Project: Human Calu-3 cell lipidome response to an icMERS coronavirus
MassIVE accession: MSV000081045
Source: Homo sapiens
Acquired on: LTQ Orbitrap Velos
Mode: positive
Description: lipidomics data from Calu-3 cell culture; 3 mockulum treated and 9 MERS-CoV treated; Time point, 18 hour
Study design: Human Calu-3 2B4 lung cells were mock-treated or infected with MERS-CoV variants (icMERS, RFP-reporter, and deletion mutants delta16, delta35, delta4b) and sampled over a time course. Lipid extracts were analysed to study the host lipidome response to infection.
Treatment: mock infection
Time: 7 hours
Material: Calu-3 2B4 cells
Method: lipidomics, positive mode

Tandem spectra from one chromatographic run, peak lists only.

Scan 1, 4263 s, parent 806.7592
mz 184.074 relInt 100; mz 185.077 relInt 17; mz 186.078 relInt 7; mz 267.268 relInt 7; mz 268.272 relInt 4

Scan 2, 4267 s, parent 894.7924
mz 125.000 relInt 4; mz 134.875 relInt 4; mz 144.937 relInt 3; mz 146.982 relInt 5; mz 172.216 relInt 4; mz 184.073 relInt 100; mz 188.984 relInt 3; mz 291.299 relInt 3; mz 318.239 relInt 3; mz 425.007 relInt 4; mz 551.499 relInt 6; mz 577.511 relInt 4; mz 587.094 relInt 4; mz 589.519 relInt 5; mz 611.494 relInt 6; mz 612.501 relInt 5; mz 614.501 relInt 3; mz 637.524 relInt 5; mz 638.507 relInt 5; mz 711.624 relInt 4; mz 845.323 relInt 3

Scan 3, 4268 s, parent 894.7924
mz 240.181 relInt 2; mz 311.224 relInt 4; mz 549.531 relInt 100; mz 551.649 relInt 4; mz 552.609 relInt 3; mz 577.612 relInt 2; mz 578.669 relInt 4; mz 595.602 relInt 4; mz 599.658 relInt 2; mz 609.611 relInt 8; mz 611.504 relInt 8; mz 612.559 relInt 4; mz 613.628 relInt 3; mz 623.618 relInt 6; mz 625.652 relInt 6; mz 637.553 relInt 20; mz 638.646 relInt 5; mz 651.607 relInt 5; mz 834.833 relInt 3; mz 835.732 relInt 4; mz 875.969 relInt 2; mz 876.979 relInt 8; mz 877.824 relInt 37

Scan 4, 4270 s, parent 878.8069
mz 550.602 relInt 2; mz 576.652 relInt 2; mz 577.625 relInt 33; mz 578.635 relInt 100; mz 579.605 relInt 96; mz 580.296 relInt 4; mz 603.634 relInt 11; mz 604.640 relInt 39; mz 605.632 relInt 44; mz 606.610 relInt 2; mz 607.721 relInt 2; mz 860.918 relInt 4; mz 861.865 relInt 25

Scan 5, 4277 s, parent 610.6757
mz 591.878 relInt 100; mz 592.899 relInt 5

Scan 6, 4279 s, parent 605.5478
mz 134.997 relInt 4; mz 136.053 relInt 1; mz 137.045 relInt 2; mz 149.051 relInt 3; mz 150.056 relInt 1; mz 151.065 relInt 3; mz 163.067 relInt 2; mz 165.090 relInt 2; mz 177.082 relInt 1; mz 191.197 relInt 1; mz 247.195 relInt 10; mz 248.201 relInt 6; mz 249.237 relInt 2; mz 265.214 relInt 41; mz 266.202 relInt 30; mz 267.198 relInt 8; mz 293.243 relInt 3; mz 304.277 relInt 1; mz 321.303 relInt 9; mz 322.270 relInt 7; mz 323.333 relInt 2; mz 339.303 relInt 5; mz 340.319 relInt 6; mz 341.289 relInt 3; mz 530.560 relInt 8; mz 531.564 relInt 5; mz 548.566 relInt 2; mz 605.544 relInt 100

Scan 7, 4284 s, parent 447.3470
mz 85.066 relInt 22; mz 99.054 relInt 17; mz 141.058 relInt 77; mz 148.938 relInt 5; mz 287.977 relInt 3; mz 289.112 relInt 100; mz 307.195 relInt 32; mz 429.391 relInt 4; mz 431.209 relInt 3

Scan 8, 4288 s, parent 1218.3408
mz 296.332 relInt 3; mz 352.394 relInt 3; mz 353.398 relInt 3; mz 591.664 relInt 3; mz 608.672 relInt 48; mz 609.674 relInt 100; mz 610.677 relInt 56; mz 611.682 relInt 4

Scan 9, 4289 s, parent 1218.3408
mz 608.884 relInt 63; mz 609.775 relInt 100; mz 610.719 relInt 40

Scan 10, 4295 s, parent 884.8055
mz 537.650 relInt 26; mz 538.629 relInt 42; mz 564.673 relInt 3; mz 601.615 relInt 4; mz 611.659 relInt 9; mz 612.656 relInt 22; mz 625.615 relInt 3; mz 626.631 relInt 8; mz 628.641 relInt 4; mz 629.644 relInt 3; mz 867.979 relInt 9; mz 868.873 relInt 100

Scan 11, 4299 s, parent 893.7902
mz 295.245 relInt 3; mz 313.244 relInt 15; mz 369.319 relInt 3; mz 371.408 relInt 3; mz 563.600 relInt 100; mz 577.586 relInt 4; mz 578.601 relInt 8; mz 579.605 relInt 10; mz 580.620 relInt 6; mz 590.617 relInt 4; mz 591.621 relInt 9; mz 592.655 relInt 18; mz 593.639 relInt 25; mz 594.617 relInt 18; mz 604.595 relInt 4; mz 605.614 relInt 8; mz 606.624 relInt 8; mz 607.655 relInt 6; mz 608.639 relInt 4; mz 611.596 relInt 48; mz 618.734 relInt 4; mz 619.644 relInt 8; mz 620.652 relInt 8; mz 637.632 relInt 9; mz 651.591 relInt 25; mz 653.621 relInt 17; mz 875.837 relInt 10; mz 876.860 relInt 11

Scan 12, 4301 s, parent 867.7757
mz 95.085 relInt 5; mz 109.102 relInt 3; mz 117.070 relInt 3; mz 131.085 relInt 4; mz 145.101 relInt 4; mz 159.117 relInt 5; mz 173.133 relInt 4; mz 184.073 relInt 3; mz 187.148 relInt 6; mz 201.164 relInt 13; mz 202.168 relInt 3; mz 215.180 relInt 10; mz 229.196 relInt 3; mz 285.259 relInt 4; mz 295.242 relInt 9; mz 296.247 relInt 4; mz 313.253 relInt 100; mz 314.256 relInt 35; mz 369.279 relInt 8; mz 370.283 relInt 4; mz 537.527 relInt 13; mz 538.529 relInt 11; mz 611.542 relInt 5; mz 612.546 relInt 6; mz 625.523 relInt 3; mz 626.524 relInt 5; mz 629.553 relInt 3; mz 867.780 relInt 50

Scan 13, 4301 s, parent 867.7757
mz 295.230 relInt 4; mz 313.274 relInt 26; mz 314.288 relInt 8; mz 369.299 relInt 7; mz 370.385 relInt 3; mz 371.355 relInt 3; mz 537.617 relInt 100; mz 538.594 relInt 72; mz 611.619 relInt 43; mz 612.639 relInt 41; mz 625.602 relInt 16; mz 626.618 relInt 15; mz 627.631 relInt 13; mz 628.635 relInt 14; mz 639.675 relInt 4; mz 640.684 relInt 3; mz 849.885 relInt 5; mz 850.885 relInt 9

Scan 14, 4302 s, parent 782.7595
mz 120.011 relInt 8; mz 146.982 relInt 27; mz 173.154 relInt 8; mz 184.074 relInt 100; mz 192.961 relInt 7; mz 204.131 relInt 7; mz 233.836 relInt 7; mz 273.996 relInt 7; mz 345.900 relInt 7; mz 357.933 relInt 7; mz 454.243 relInt 7; mz 577.517 relInt 10; mz 599.502 relInt 14

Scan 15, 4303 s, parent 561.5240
mz 121.071 relInt 11; mz 123.076 relInt 13; mz 125.060 relInt 5; mz 134.973 relInt 16; mz 137.032 relInt 13; mz 149.017 relInt 14; mz 151.154 relInt 9; mz 163.157 relInt 12; mz 165.071 relInt 6; mz 177.102 relInt 11; mz 179.105 relInt 6; mz 191.238 relInt 11; mz 193.212 relInt 6; mz 195.231 relInt 4; mz 205.197 relInt 13; mz 207.191 relInt 6; mz 219.198 relInt 11; mz 233.240 relInt 6; mz 237.259 relInt 9; mz 247.254 relInt 4; mz 261.279 relInt 6; mz 279.224 relInt 7; mz 289.222 relInt 40; mz 295.235 relInt 13; mz 305.334 relInt 4; mz 307.267 relInt 100; mz 543.609 relInt 59; mz 544.508 relInt 5

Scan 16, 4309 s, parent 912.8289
mz 287.262 relInt 5; mz 563.675 relInt 11; mz 564.632 relInt 31; mz 565.675 relInt 29; mz 579.654 relInt 5; mz 580.586 relInt 5; mz 599.562 relInt 5; mz 600.623 relInt 15; mz 601.569 relInt 22; mz 606.615 relInt 6; mz 607.649 relInt 8; mz 608.756 relInt 7; mz 612.707 relInt 9; mz 613.597 relInt 11; mz 625.692 relInt 5; mz 626.613 relInt 17; mz 627.595 relInt 38; mz 628.596 relInt 43; mz 629.613 relInt 53; mz 630.649 relInt 10; mz 652.632 relInt 6; mz 653.649 relInt 8; mz 654.627 relInt 24; mz 655.613 relInt 23; mz 656.599 relInt 5; mz 893.947 relInt 6; mz 894.923 relInt 19; mz 895.872 relInt 100

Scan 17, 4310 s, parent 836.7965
mz 184.011 relInt 6; mz 476.770 relInt 2; mz 479.676 relInt 4; mz 509.732 relInt 3; mz 521.812 relInt 3; mz 523.721 relInt 4; mz 535.619 relInt 12; mz 536.693 relInt 6; mz 537.591 relInt 51; mz 538.682 relInt 16; mz 539.661 relInt 11; mz 549.665 relInt 12; mz 551.685 relInt 37; mz 561.607 relInt 8; mz 562.665 relInt 19; mz 563.620 relInt 100; mz 564.645 relInt 10; mz 565.654 relInt 43; mz 576.846 relInt 2; mz 577.601 relInt 41; mz 578.580 relInt 4; mz 579.661 relInt 8; mz 580.875 relInt 2; mz 590.749 relInt 4; mz 591.651 relInt 15; mz 778.635 relInt 4; mz 819.005 relInt 14; mz 819.859 relInt 48

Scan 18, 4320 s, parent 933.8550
mz 95.085 relInt 28; mz 136.120 relInt 12; mz 184.074 relInt 35; mz 249.736 relInt 13; mz 265.253 relInt 27; mz 313.253 relInt 24; mz 339.146 relInt 10; mz 366.660 relInt 12; mz 506.889 relInt 12; mz 583.858 relInt 12; mz 604.541 relInt 24; mz 605.540 relInt 46; mz 606.548 relInt 55; mz 607.338 relInt 12; mz 607.561 relInt 20; mz 627.539 relInt 21; mz 629.546 relInt 24; mz 631.551 relInt 19; mz 632.569 relInt 58; mz 633.576 relInt 99; mz 634.576 relInt 73; mz 649.518 relInt 100; mz 663.297 relInt 12; mz 783.384 relInt 11; mz 796.369 relInt 12; mz 835.053 relInt 14

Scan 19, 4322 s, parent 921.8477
mz 311.221 relInt 21; mz 312.311 relInt 16; mz 577.624 relInt 9; mz 578.874 relInt 9; mz 579.662 relInt 14; mz 589.626 relInt 27; mz 591.596 relInt 35; mz 592.633 relInt 100; mz 593.620 relInt 79; mz 594.566 relInt 20; mz 605.595 relInt 18; mz 606.670 relInt 10; mz 619.718 relInt 12; mz 620.653 relInt 15; mz 621.665 relInt 32; mz 622.609 relInt 27; mz 633.711 relInt 14; mz 634.639 relInt 17; mz 637.644 relInt 14; mz 638.618 relInt 14; mz 639.663 relInt 47; mz 650.696 relInt 11; mz 651.693 relInt 11; mz 653.756 relInt 10; mz 655.659 relInt 10; mz 903.019 relInt 10; mz 903.932 relInt 34; mz 904.916 relInt 18

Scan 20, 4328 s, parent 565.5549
mz 113.127 relInt 13; mz 123.084 relInt 13; mz 127.087 relInt 14; mz 137.030 relInt 14; mz 141.125 relInt 15; mz 155.125 relInt 24; mz 169.097 relInt 27; mz 183.085 relInt 16; mz 193.196 relInt 7; mz 211.265 relInt 7; mz 225.264 relInt 18; mz 235.275 relInt 5; mz 239.260 relInt 24; mz 253.140 relInt 31; mz 263.300 relInt 14; mz 267.217 relInt 6; mz 281.238 relInt 75; mz 282.271 relInt 10; mz 285.320 relInt 5; mz 291.270 relInt 25; mz 297.363 relInt 21; mz 309.282 relInt 100; mz 325.397 relInt 11; mz 327.401 relInt 13; mz 505.493 relInt 9; mz 529.503 relInt 6; mz 547.674 relInt 46; mz 548.480 relInt 23

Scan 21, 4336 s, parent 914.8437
mz 564.632 relInt 3; mz 565.624 relInt 12; mz 566.638 relInt 30; mz 567.643 relInt 26; mz 612.625 relInt 7; mz 613.613 relInt 8; mz 627.702 relInt 2; mz 629.629 relInt 3; mz 630.645 relInt 2; mz 640.685 relInt 6; mz 641.666 relInt 8; mz 654.655 relInt 2; mz 655.666 relInt 5; mz 657.698 relInt 2; mz 896.012 relInt 2; mz 897.066 relInt 8; mz 897.903 relInt 100

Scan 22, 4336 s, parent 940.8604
mz 315.258 relInt 5; mz 591.708 relInt 12; mz 592.682 relInt 31; mz 593.660 relInt 28; mz 607.751 relInt 4; mz 612.599 relInt 3; mz 613.641 relInt 3; mz 639.687 relInt 4; mz 640.703 relInt 8; mz 641.670 relInt 12; mz 652.655 relInt 3; mz 653.648 relInt 4; mz 655.678 relInt 14; mz 656.669 relInt 5; mz 683.786 relInt 2; mz 921.987 relInt 6; mz 923.148 relInt 16; mz 923.950 relInt 100

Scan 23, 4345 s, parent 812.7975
mz 90.104 relInt 5; mz 163.188 relInt 6; mz 184.074 relInt 100; mz 210.049 relInt 6; mz 219.930 relInt 6; mz 247.832 relInt 6; mz 266.335 relInt 6; mz 314.379 relInt 6; mz 405.285 relInt 6; mz 424.094 relInt 8; mz 539.965 relInt 7

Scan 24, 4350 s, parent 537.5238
mz 99.129 relInt 39; mz 111.104 relInt 7; mz 113.008 relInt 45; mz 123.094 relInt 39; mz 127.145 relInt 35; mz 137.044 relInt 23; mz 139.124 relInt 7; mz 141.183 relInt 69; mz 155.174 relInt 98; mz 155.941 relInt 6; mz 165.195 relInt 27; mz 169.212 relInt 96; mz 179.199 relInt 16; mz 183.170 relInt 25; mz 193.199 relInt 7; mz 197.234 relInt 7; mz 221.250 relInt 5; mz 225.179 relInt 100; mz 229.198 relInt 6; mz 283.356 relInt 5; mz 299.153 relInt 14; mz 309.356 relInt 30; mz 399.490 relInt 10; mz 483.855 relInt 7; mz 505.216 relInt 8; mz 519.912 relInt 74; mz 520.654 relInt 16; mz 521.374 relInt 5

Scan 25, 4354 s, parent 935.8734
mz 550.590 relInt 5; mz 551.695 relInt 8; mz 552.601 relInt 5; mz 577.627 relInt 8; mz 578.609 relInt 31; mz 579.639 relInt 34; mz 580.618 relInt 20; mz 581.751 relInt 4; mz 603.621 relInt 4; mz 604.631 relInt 22; mz 605.665 relInt 52; mz 606.667 relInt 50; mz 607.667 relInt 60; mz 608.670 relInt 36; mz 631.714 relInt 9; mz 632.752 relInt 36; mz 633.706 relInt 70; mz 634.709 relInt 100; mz 635.705 relInt 100; mz 636.691 relInt 70; mz 659.715 relInt 4; mz 660.730 relInt 17; mz 661.697 relInt 34; mz 662.729 relInt 25; mz 663.728 relInt 9; mz 664.779 relInt 4; mz 917.903 relInt 25; mz 918.952 relInt 52

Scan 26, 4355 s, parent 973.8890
mz 293.239 relInt 13; mz 311.193 relInt 24; mz 367.396 relInt 9; mz 563.587 relInt 7; mz 617.787 relInt 7; mz 620.575 relInt 8; mz 631.789 relInt 11; mz 635.684 relInt 13; mz 636.763 relInt 9; mz 643.664 relInt 19; mz 645.649 relInt 100; mz 649.455 relInt 26; mz 660.628 relInt 7; mz 661.754 relInt 9; mz 665.895 relInt 10; mz 667.582 relInt 15; mz 673.786 relInt 20; mz 674.777 relInt 11; mz 686.866 relInt 13; mz 691.681 relInt 44; mz 719.759 relInt 9; mz 789.858 relInt 6; mz 849.723 relInt 7; mz 876.174 relInt 8; mz 916.567 relInt 12; mz 944.832 relInt 7; mz 955.965 relInt 66; mz 956.946 relInt 30

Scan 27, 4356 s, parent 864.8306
mz 451.413 relInt 2; mz 479.507 relInt 3; mz 537.615 relInt 8; mz 538.623 relInt 6; mz 549.732 relInt 2; mz 551.558 relInt 9; mz 562.768 relInt 3; mz 563.518 relInt 40; mz 564.565 relInt 12; mz 565.629 relInt 90; mz 566.606 relInt 11; mz 567.596 relInt 12; mz 576.611 relInt 3; mz 577.558 relInt 64; mz 578.963 relInt 7; mz 579.578 relInt 23; mz 589.602 relInt 7; mz 590.632 relInt 24; mz 591.596 relInt 100; mz 593.566 relInt 8; mz 604.775 relInt 2; mz 605.605 relInt 13; mz 619.659 relInt 5; mz 632.715 relInt 2; mz 805.672 relInt 3; mz 845.977 relInt 3; mz 846.987 relInt 13; mz 847.861 relInt 31

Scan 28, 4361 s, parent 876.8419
mz 549.592 relInt 3; mz 563.727 relInt 3; mz 575.617 relInt 6; mz 577.631 relInt 100; mz 579.695 relInt 2; mz 591.640 relInt 2; mz 603.648 relInt 48; mz 605.685 relInt 5; mz 859.902 relInt 17

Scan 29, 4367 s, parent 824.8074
mz 95.086 relInt 8; mz 132.141 relInt 6; mz 135.082 relInt 7; mz 143.044 relInt 7; mz 157.878 relInt 6; mz 175.112 relInt 10; mz 184.074 relInt 100; mz 224.793 relInt 8; mz 226.176 relInt 7; mz 239.237 relInt 9; mz 245.132 relInt 6; mz 258.036 relInt 6; mz 343.766 relInt 7; mz 407.779 relInt 6; mz 488.258 relInt 6; mz 495.931 relInt 6; mz 523.476 relInt 12; mz 551.503 relInt 80; mz 579.532 relInt 16; mz 616.641 relInt 6; mz 699.886 relInt 7; mz 752.467 relInt 6

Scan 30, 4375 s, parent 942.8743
mz 593.651 relInt 10; mz 594.654 relInt 28; mz 595.638 relInt 25; mz 612.602 relInt 2; mz 620.651 relInt 3; mz 621.761 relInt 2; mz 640.614 relInt 7; mz 641.588 relInt 8; mz 643.721 relInt 3; mz 654.633 relInt 3; mz 655.627 relInt 3; mz 657.693 relInt 2; mz 668.725 relInt 4; mz 669.658 relInt 5; mz 925.241 relInt 13; mz 925.902 relInt 100
